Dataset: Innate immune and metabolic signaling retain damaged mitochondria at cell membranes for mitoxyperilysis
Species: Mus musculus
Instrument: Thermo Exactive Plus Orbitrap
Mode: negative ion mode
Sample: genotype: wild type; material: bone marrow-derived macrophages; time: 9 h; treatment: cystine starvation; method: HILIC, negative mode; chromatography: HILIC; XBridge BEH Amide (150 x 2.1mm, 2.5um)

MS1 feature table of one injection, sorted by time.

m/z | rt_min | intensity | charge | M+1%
307.112 | 10.94 | 1.0e6 | 1 | 14
580.362 | 10.94 | 5.2e5 | 1 | 27
571.289 | 10.94 | 2.6e5 | - | -
734.501 | 10.94 | 2.5e5 | 1 | 52
344.183 | 10.94 | 2.5e5 | - | -
847.539 | 10.94 | 2.0e5 | 1 | 46
614.278 | 10.94 | 1.8e5 | - | -
434.268 | 10.94 | 1.8e5 | - | -
821.558 | 10.94 | 1.6e5 | 1 | 47
275.103 | 10.94 | 1.4e5 | - | -
506.324 | 10.94 | 1.4e5 | - | -
616.275 | 10.94 | 1.1e5 | - | -
292.122 | 10.94 | 7.4e4 | - | -
346.144 | 10.94 | 6.6e4 | - | -
231.077 | 10.94 | 6.6e4 | - | -
673.484 | 10.94 | 6.0e4 | - | -
245.103 | 10.94 | 6.0e4 | - | -
356.091 | 10.94 | 5.7e4 | - | -
818.475 | 10.94 | 5.4e4 | - | -
136.893 | 10.94 | 4.5e4 | - | -
544.317 | 10.98 | 4.4e5 | - | -
706.469 | 10.98 | 1.4e5 | 1 | 42
849.554 | 10.98 | 1.1e5 | 1 | 54
821.522 | 10.98 | 7.8e4 | - | -
763.537 | 10.98 | 6.8e4 | - | -
334.133 | 10.98 | 6.7e4 | - | -
542.337 | 11.02 | 1.0e6 | - | -
259.130 | 11.02 | 8.8e5 | 1 | 12
309.091 | 11.02 | 7.7e5 | 1 | 11
588.261 | 11.02 | 6.3e5 | 1 | 23
134.061 | 11.02 | 4.3e5 | - | -
807.506 | 11.02 | 3.3e5 | 1 | 47
164.838 | 11.02 | 2.0e5 | - | -
404.186 | 11.02 | 1.6e5 | - | -
165.078 | 11.02 | 1.3e5 | - | -
492.345 | 11.02 | 1.2e5 | - | -
316.082 | 11.02 | 1.0e5 | - | -
194.046 | 11.02 | 9.6e4 | - | -
229.119 | 11.02 | 9.2e4 | - | -
805.490 | 11.02 | 8.3e4 | - | -
345.068 | 11.02 | 8.3e4 | - | -
293.054 | 11.02 | 6.3e4 | - | -
124.991 | 11.02 | 5.7e4 | - | -
214.028 | 11.02 | 4.6e4 | - | -
160.936 | 11.02 | 4.3e4 | - | -
213.186 | 11.02 | 4.2e4 | - | -
360.160 | 11.06 | 8.2e5 | 1 | 17
164.839 | 11.06 | 7.0e5 | - | -
396.136 | 11.06 | 5.0e5 | 1 | 17
538.267 | 11.06 | 2.5e5 | - | -
135.045 | 11.06 | 1.7e5 | - | -
408.252 | 11.06 | 1.4e5 | - | -
168.832 | 11.06 | 9.9e4 | - | -
552.330 | 11.06 | 9.1e4 | - | -
112.015 | 11.06 | 8.0e4 | - | -
287.055 | 11.06 | 6.3e4 | - | -
367.133 | 11.06 | 4.5e4 | - | -
528.285 | 11.10 | 6.4e5 | 1 | 21
277.119 | 11.10 | 3.3e5 | - | -
72.943 | 11.10 | 3.0e5 | - | -
438.170 | 11.10 | 2.8e5 | 1 | 23
279.111 | 11.10 | 2.2e5 | - | -
281.109 | 11.10 | 6.7e4 | - | -
412.201 | 11.10 | 5.9e4 | - | -
376.224 | 11.10 | 5.3e4 | - | -
74.940 | 11.10 | 4.7e4 | - | -
419.257 | 11.10 | 4.6e4 | - | -
394.144 | 11.14 | 3.4e5 | 1 | 21
390.170 | 11.14 | 2.7e5 | - | -
430.121 | 11.14 | 2.6e5 | - | -
516.286 | 11.14 | 2.5e5 | - | -
540.366 | 11.14 | 2.3e5 | - | -
466.293 | 11.14 | 2.1e5 | - | -
466.330 | 11.14 | 2.1e5 | - | -
389.094 | 11.14 | 2.1e5 | - | -
514.306 | 11.14 | 2.0e5 | - | -
163.040 | 11.14 | 1.8e5 | - | -
194.906 | 11.14 | 1.5e5 | - | -
449.173 | 11.14 | 1.4e5 | - | -
426.147 | 11.14 | 1.3e5 | - | -
432.118 | 11.14 | 1.0e5 | - | -
222.077 | 11.14 | 6.6e4 | - | -
816.580 | 11.14 | 4.2e4 | - | -
162.023 | 11.14 | 4.1e4 | - | -
464.314 | 11.18 | 1.0e6 | 1 | 23
353.118 | 11.18 | 5.8e5 | 1 | 19
465.181 | 11.18 | 2.0e5 | 1 | 21
201.055 | 11.18 | 1.9e5 | - | -
501.158 | 11.18 | 1.6e5 | - | -
188.093 | 11.18 | 1.3e5 | - | -
391.091 | 11.18 | 8.9e4 | - | -
476.278 | 11.18 | 8.9e4 | - | -
220.065 | 11.18 | 8.5e4 | - | -
203.052 | 11.18 | 6.3e4 | - | -
502.270 | 11.23 | 7.5e5 | 1 | 21
582.378 | 11.23 | 2.4e5 | - | -
450.299 | 11.23 | 1.5e5 | - | -
431.197 | 11.23 | 1.5e5 | - | -
284.267 | 11.23 | 6.5e4 | - | -
450.262 | 11.27 | 1.4e5 | 1 | 27
762.533 | 11.27 | 9.4e4 | - | -
487.223 | 11.27 | 8.4e4 | - | -
295.076 | 11.27 | 7.9e4 | - | -
625.338 | 11.27 | 7.6e4 | - | -
358.198 | 11.27 | 7.3e4 | - | -
568.268 | 11.27 | 7.0e4 | - | -
442.175 | 11.27 | 5.8e4 | - | -
570.284 | 11.27 | 4.9e4 | - | -
558.316 | 11.31 | 2.3e5 | - | -
557.322 | 11.31 | 2.1e5 | - | -
281.089 | 11.31 | 1.9e5 | - | -
623.322 | 11.31 | 1.8e5 | 1 | 31
494.241 | 11.31 | 9.5e4 | - | -
487.142 | 11.31 | 8.3e4 | - | -
184.098 | 11.31 | 5.9e4 | - | -
546.283 | 11.31 | 4.3e4 | - | -
448.307 | 11.35 | 7.5e5 | 1 | 24
522.283 | 11.35 | 4.1e5 | 1 | 30
542.337 | 11.35 | 2.7e5 | - | -
645.306 | 11.35 | 2.1e5 | - | -
643.290 | 11.35 | 2.1e5 | - | -
451.165 | 11.35 | 2.0e5 | - | -
276.978 | 11.35 | 2.0e5 | - | -
241.119 | 11.35 | 1.7e5 | - | -
417.181 | 11.35 | 1.4e5 | - | -
484.284 | 11.35 | 7.2e4 | - | -
286.071 | 11.39 | 7.3e5 | 1 | 8
238.075 | 11.39 | 7.2e5 | - | -
148.044 | 11.39 | 5.3e5 | - | -
142.051 | 11.39 | 4.6e5 | - | -
554.347 | 11.39 | 3.3e5 | - | -
334.252 | 11.39 | 2.6e5 | - | -
588.261 | 11.39 | 1.6e5 | - | -
200.039 | 11.39 | 8.0e4 | - | -
191.054 | 11.39 | 7.6e4 | - | -
336.249 | 11.39 | 7.2e4 | - | -
226.031 | 11.39 | 6.8e4 | - | -
445.213 | 11.39 | 6.6e4 | - | -
516.322 | 11.43 | 4.2e5 | - | -
278.975 | 11.43 | 7.7e4 | - | -
310.115 | 11.43 | 4.9e4 | - | -
520.267 | 11.43 | 4.1e4 | - | -
392.183 | 11.47 | 3.6e5 | 1 | 18
428.159 | 11.47 | 6.5e4 | - | -
222.991 | 11.47 | 5.6e4 | - | -
490.176 | 11.47 | 4.6e4 | - | -
254.938 | 11.47 | 4.2e4 | - | -
198.954 | 11.51 | 4.9e5 | - | -
595.289 | 11.51 | 2.8e5 | 1 | 30
312.908 | 11.51 | 1.1e5 | 1 | 17
252.941 | 11.51 | 1.0e5 | - | -
197.958 | 11.51 | 9.3e4 | - | -
329.922 | 11.51 | 4.5e4 | - | -
205.072 | 11.51 | 4.3e4 | - | -
452.278 | 11.56 | 6.9e5 | 1 | 20
330.919 | 11.56 | 1.5e5 | 1 | 26
258.921 | 11.56 | 1.2e5 | - | -
348.156 | 11.56 | 1.1e5 | - | -
325.129 | 11.56 | 1.0e5 | - | -
276.931 | 11.56 | 6.5e4 | - | -
378.149 | 11.56 | 6.2e4 | - | -
836.391 | 11.56 | 4.9e4 | - | -
300.968 | 11.56 | 4.2e4 | - | -
245.103 | 11.56 | 4.1e4 | - | -
415.150 | 11.60 | 3.1e5 | 1 | 17
317.066 | 11.60 | 5.7e4 | - | -
384.133 | 11.60 | 5.0e4 | - | -
135.050 | 11.64 | 2.6e5 | - | -
265.058 | 11.64 | 1.5e5 | - | -
569.273 | 11.64 | 1.4e5 | - | -
300.156 | 11.64 | 8.9e4 | - | -
275.981 | 11.64 | 6.1e4 | - | -
611.322 | 11.64 | 5.6e4 | - | -
336.267 | 11.64 | 5.4e4 | - | -
510.319 | 11.64 | 4.3e4 | - | -
170.024 | 11.68 | 4.2e5 | - | -
262.113 | 11.68 | 2.1e5 | - | -
496.268 | 11.68 | 1.6e5 | - | -
264.110 | 11.68 | 1.5e5 | - | -
463.220 | 11.68 | 1.5e5 | - | -
172.040 | 11.68 | 7.0e4 | - | -
682.312 | 11.68 | 6.1e4 | - | -
172.958 | 11.68 | 4.3e4 | - | -
314.172 | 11.72 | 4.2e5 | 1 | 18
172.021 | 11.72 | 1.4e5 | - | -
315.129 | 11.72 | 1.3e5 | - | -
297.068 | 11.72 | 1.3e5 | - | -
87.972 | 11.72 | 8.4e4 | - | -
351.102 | 11.72 | 8.2e4 | - | -
494.252 | 11.72 | 7.9e4 | - | -
279.162 | 11.72 | 6.3e4 | - | -
177.023 | 11.72 | 4.5e4 | - | -
466.201 | 11.72 | 4.4e4 | - | -
144.970 | 11.72 | 4.4e4 | - | -
119.017 | 11.72 | 4.4e4 | - | -
249.088 | 11.72 | 4.4e4 | - | -
123.979 | 11.72 | 4.2e4 | - | -
176.039 | 11.76 | 2.9e5 | - | -
172.011 | 11.76 | 2.5e5 | - | -
92.025 | 11.76 | 2.4e5 | - | -
447.192 | 11.76 | 1.5e5 | - | -
385.009 | 11.76 | 1.2e5 | - | -
356.255 | 11.76 | 1.2e5 | - | -
129.092 | 11.76 | 1.1e5 | - | -
137.038 | 11.76 | 8.0e4 | - | -
172.005 | 11.76 | 7.7e4 | - | -
187.061 | 11.76 | 6.8e4 | - | -
440.150 | 11.76 | 5.9e4 | - | -
250.981 | 11.76 | 5.6e4 | - | -
137.032 | 11.76 | 5.5e4 | - | -
199.134 | 11.76 | 5.4e4 | - | -
323.046 | 11.76 | 5.3e4 | - | -
192.990 | 11.76 | 4.9e4 | - | -
322.070 | 11.76 | 4.8e4 | - | -
135.072 | 11.76 | 4.8e4 | - | -
79.367 | 11.76 | 4.7e4 | - | -
114.301 | 11.76 | 4.3e4 | - | -
192.034 | 11.80 | 2.9e5 | - | -
383.012 | 11.80 | 2.4e5 | - | -
590.360 | 11.80 | 2.1e5 | - | -
585.305 | 11.80 | 2.1e5 | - | -
347.117 | 11.80 | 1.3e5 | - | -
495.117 | 11.80 | 1.2e5 | - | -
140.035 | 11.80 | 1.1e5 | - | -
392.232 | 11.80 | 1.0e5 | - | -
210.932 | 11.80 | 8.6e4 | - | -
115.076 | 11.80 | 8.3e4 | - | -
303.083 | 11.80 | 8.0e4 | - | -
382.016 | 11.80 | 6.0e4 | - | -
333.059 | 11.80 | 5.9e4 | - | -
135.014 | 11.80 | 5.5e4 | - | -
400.101 | 11.80 | 4.5e4 | - | -
454.111 | 11.84 | 1.2e6 | 1 | 21
583.325 | 11.84 | 8.6e5 | 1 | 28
330.167 | 11.84 | 3.5e5 | - | -
306.058 | 11.84 | 2.5e5 | - | -
208.935 | 11.84 | 2.1e5 | - | -
199.805 | 11.84 | 6.4e4 | - | -
120.012 | 11.84 | 5.2e4 | - | -
366.144 | 11.84 | 4.8e4 | - | -
176.002 | 11.84 | 4.6e4 | - | -
571.289 | 11.88 | 8.4e5 | 1 | 30
346.144 | 11.88 | 8.2e4 | - | -
135.073 | 11.88 | 4.8e4 | - | -
257.078 | 11.88 | 4.5e4 | - | -
213.017 | 11.88 | 4.2e4 | - | -
136.028 | 11.92 | 1.1e6 | - | -
390.170 | 11.92 | 2.0e5 | - | -
697.359 | 11.92 | 1.1e5 | - | -
153.031 | 11.92 | 9.1e4 | - | -
169.834 | 11.92 | 8.5e4 | - | -
111.009 | 11.92 | 8.3e4 | - | -
569.274 | 11.92 | 7.9e4 | - | -
134.990 | 11.92 | 5.9e4 | - | -
122.025 | 11.92 | 5.8e4 | - | -
460.131 | 11.96 | 8.1e5 | 1 | 27
200.056 | 11.96 | 6.4e5 | 1 | 14
557.310 | 11.96 | 4.4e5 | 1 | 29
180.034 | 11.96 | 4.1e5 | - | -
341.197 | 11.96 | 4.0e5 | - | -
110.025 | 11.96 | 2.4e5 | - | -
288.922 | 11.96 | 2.1e5 | - | -
152.035 | 11.96 | 2.1e5 | - | -
250.948 | 11.96 | 1.7e5 | - | -
286.925 | 11.96 | 1.6e5 | - | -
174.008 | 11.96 | 1.3e5 | - | -
143.108 | 11.96 | 1.3e5 | - | -
244.059 | 11.96 | 1.2e5 | - | -
154.881 | 11.96 | 1.1e5 | - | -
290.919 | 11.96 | 8.8e4 | - | -
432.181 | 11.96 | 8.4e4 | - | -
280.036 | 12.00 | 7.4e5 | - | -
144.067 | 12.00 | 5.0e5 | - | -
282.033 | 12.00 | 2.6e5 | - | -
72.554 | 12.00 | 2.4e5 | - | -
252.945 | 12.00 | 1.3e5 | - | -
222.077 | 12.00 | 1.0e5 | - | -
211.061 | 12.00 | 9.8e4 | - | -
374.208 | 12.00 | 9.2e4 | - | -
300.067 | 12.00 | 8.8e4 | - | -
329.153 | 12.00 | 8.7e4 | - | -
133.015 | 12.00 | 8.2e4 | - | -
199.038 | 12.00 | 7.7e4 | - | -
350.151 | 12.04 | 1.9e5 | - | -
91.633 | 12.04 | 1.4e5 | - | -
282.046 | 12.04 | 1.3e5 | - | -
130.087 | 12.04 | 9.3e4 | - | -
72.818 | 12.04 | 7.9e4 | - | -
259.039 | 12.04 | 7.8e4 | - | -
279.088 | 12.04 | 6.5e4 | - | -
308.098 | 12.04 | 6.0e4 | - | -
72.788 | 12.04 | 4.6e4 | - | -
187.019 | 12.04 | 4.3e4 | - | -
371.105 | 12.08 | 1.7e5 | - | -
401.134 | 12.08 | 1.6e5 | - | -
328.115 | 12.08 | 1.4e5 | - | -
215.010 | 12.08 | 1.3e5 | - | -
266.804 | 12.08 | 1.0e5 | - | -
125.899 | 12.08 | 7.6e4 | - | -
175.001 | 12.08 | 7.1e4 | - | -
278.153 | 12.08 | 5.3e4 | - | -
172.062 | 12.12 | 2.1e5 | - | -
302.120 | 12.12 | 2.0e5 | - | -
302.009 | 12.12 | 1.8e5 | - | -
327.108 | 12.12 | 1.6e5 | - | -
99.009 | 12.12 | 1.4e5 | - | -
147.066 | 12.12 | 1.3e5 | - | -
282.058 | 12.12 | 1.1e5 | - | -
291.103 | 12.12 | 8.6e4 | - | -
124.971 | 12.12 | 8.6e4 | - | -
267.086 | 12.12 | 7.4e4 | - | -
408.037 | 12.12 | 6.9e4 | - | -
252.087 | 12.12 | 4.2e4 | - | -
324.085 | 12.15 | 9.9e5 | 1 | 16
204.070 | 12.15 | 7.8e5 | 1 | 11
313.132 | 12.15 | 5.3e5 | 1 | 18
415.150 | 12.15 | 2.3e5 | - | -
380.043 | 12.15 | 2.2e5 | - | -
302.013 | 12.15 | 2.0e5 | - | -
194.046 | 12.15 | 1.9e5 | - | -
145.051 | 12.15 | 1.9e5 | - | -
229.119 | 12.15 | 1.4e5 | - | -
301.927 | 12.15 | 1.4e5 | - | -
185.022 | 12.15 | 1.3e5 | - | -
171.103 | 12.15 | 1.1e5 | - | -
382.040 | 12.15 | 9.1e4 | - | -
312.096 | 12.15 | 8.5e4 | - | -
346.073 | 12.15 | 8.1e4 | - | -
75.643 | 12.15 | 6.9e4 | - | -
133.039 | 12.15 | 6.7e4 | - | -
135.044 | 12.19 | 3.0e5 | - | -
302.205 | 12.19 | 1.7e5 | - | -
297.068 | 12.19 | 1.6e5 | - | -
171.139 | 12.19 | 1.4e5 | - | -
277.086 | 12.19 | 1.2e5 | - | -
241.030 | 12.19 | 1.1e5 | - | -
229.048 | 12.19 | 9.7e4 | - | -
245.078 | 12.19 | 8.6e4 | - | -
163.840 | 12.19 | 8.4e4 | - | -
302.142 | 12.19 | 7.0e4 | - | -
99.926 | 12.19 | 4.8e4 | - | -
302.000 | 12.19 | 4.3e4 | - | -
259.130 | 12.23 | 8.3e5 | 1 | 13
541.171 | 12.23 | 5.3e5 | 1 | 29
329.085 | 12.23 | 4.5e5 | - | -
134.866 | 12.23 | 4.2e5 | - | -
362.078 | 12.23 | 2.7e5 | - | -
540.175 | 12.23 | 2.1e5 | - | -
75.270 | 12.23 | 1.6e5 | - | -
91.633 | 12.23 | 1.6e5 | - | -
398.077 | 12.23 | 1.3e5 | - | -
297.084 | 12.23 | 9.4e4 | - | -
343.089 | 12.23 | 8.4e4 | - | -
284.268 | 12.23 | 7.7e4 | - | -
281.054 | 12.27 | 1.2e6 | - | -
112.052 | 12.27 | 5.4e5 | - | -
234.080 | 12.27 | 4.4e5 | - | -
283.052 | 12.27 | 3.6e5 | - | -
363.110 | 12.27 | 3.5e5 | - | -
571.289 | 12.27 | 2.0e5 | - | -
162.023 | 12.27 | 1.7e5 | - | -
302.123 | 12.27 | 1.7e5 | - | -
203.050 | 12.27 | 1.4e5 | - | -
249.088 | 12.27 | 1.0e5 | - | -
270.057 | 12.27 | 1.0e5 | - | -
165.837 | 12.27 | 9.1e4 | - | -
373.102 | 12.27 | 8.5e4 | - | -
167.035 | 12.27 | 4.6e4 | - | -
238.049 | 12.31 | 3.5e5 | 1 | 8
166.984 | 12.31 | 2.4e5 | - | -
293.114 | 12.31 | 2.3e5 | - | -
220.971 | 12.31 | 2.2e5 | - | -
406.040 | 12.31 | 1.7e5 | - | -
193.100 | 12.31 | 1.3e5 | - | -
148.028 | 12.31 | 9.9e4 | - | -
222.968 | 12.31 | 9.9e4 | - | -
222.077 | 12.31 | 9.7e4 | - | -
344.183 | 12.31 | 9.6e4 | - | -
307.097 | 12.31 | 5.1e4 | - | -
222.015 | 12.31 | 4.2e4 | - | -
162.042 | 12.35 | 4.4e5 | - | -
287.055 | 12.35 | 2.3e5 | - | -
218.072 | 12.35 | 6.7e4 | - | -
569.272 | 12.35 | 6.3e4 | - | -
333.059 | 12.35 | 5.8e4 | - | -
546.283 | 12.35 | 5.8e4 | - | -
128.999 | 12.35 | 5.0e4 | - | -
235.045 | 12.39 | 6.0e4 | - | -
187.042 | 12.44 | 1.2e6 | 1 | 6
221.012 | 12.44 | 5.4e5 | - | -
522.283 | 12.44 | 4.0e5 | 1 | 24
219.068 | 12.44 | 2.6e5 | 1 | 8
186.046 | 12.44 | 2.3e5 | - | -
158.939 | 12.44 | 1.0e5 | - | -
304.945 | 12.44 | 7.9e4 | - | -
207.014 | 12.44 | 4.6e4 | - | -
270.975 | 12.44 | 4.4e4 | - | -
298.990 | 12.48 | 2.3e5 | - | -
157.027 | 12.48 | 9.7e4 | - | -
263.022 | 12.48 | 9.1e4 | - | -
